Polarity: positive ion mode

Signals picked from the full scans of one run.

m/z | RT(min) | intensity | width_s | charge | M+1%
796.214 | 3.97 | 6.3e1 | 3 | - | -
827.150 | 3.97 | 6.0e1 | 4 | - | -
174.972 | 3.97 | 3.9e1 | 6 | - | -
443.049 | 3.97 | 3.4e1 | 3 | - | -
341.134 | 3.97 | 1.1e2 | 3 | - | -
700.262 | 3.97 | 6.3e1 | 3 | - | -
175.043 | 3.97 | 5.3e1 | 4 | - | -
538.185 | 3.99 | 9.4e1 | 2 | - | -
1257.308 | 4.00 | 9.3e1 | 5 | 1 | 92
225.148 | 4.00 | 5.2e1 | 2 | - | -
387.194 | 4.01 | 7.5e1 | 2 | - | -
191.035 | 4.01 | 7.1e1 | 3 | - | -
149.095 | 4.01 | 3.7e1 | 3 | - | -
355.114 | 4.02 | 6.9e1 | 3 | - | -
432.270 | 4.03 | 8.3e1 | 3 | - | -
373.125 | 4.03 | 5.4e1 | 3 | - | -
489.165 | 4.03 | 5.2e1 | 3 | - | -
379.092 | 4.05 | 1.1e2 | 3 | - | -
130.009 | 4.05 | 5.5e1 | 14 | - | -
757.192 | 4.08 | 1.0e2 | 5 | - | -
182.976 | 4.11 | 3.9e1 | 7 | - | -
154.990 | 4.12 | 4.8e1 | 17 | - | -
102.015 | 4.13 | 5.1e1 | 22 | - | -
699.106 | 4.14 | 7.5e1 | 5 | 2 | 68
698.610 | 4.15 | 7.0e1 | 4 | 2 | 112
1181.262 | 4.15 | 6.2e1 | 4 | 1 | 79
339.107 | 4.15 | 6.0e1 | 4 | - | -
1375.303 | 4.16 | 4.5e1 | 6 | 1 | 77
141.960 | 4.17 | 8.8e1 | 61 | - | -
193.050 | 4.17 | 8.6e1 | 3 | - | -
325.053 | 4.18 | 5.4e1 | 4 | - | -
476.299 | 4.22 | 5.2e1 | 4 | - | -
648.060 | 4.24 | 1.0e2 | 3 | - | -
487.023 | 4.24 | 4.9e1 | 4 | - | -
162.056 | 4.25 | 1.1e2 | 3 | - | -
971.174 | 4.25 | 8.8e1 | 3 | - | -
970.164 | 4.25 | 3.6e1 | 3 | - | -
417.067 | 4.26 | 1.4e2 | 4 | - | -
345.113 | 4.26 | 1.3e2 | 3 | - | -
377.045 | 4.26 | 1.2e2 | 3 | - | -
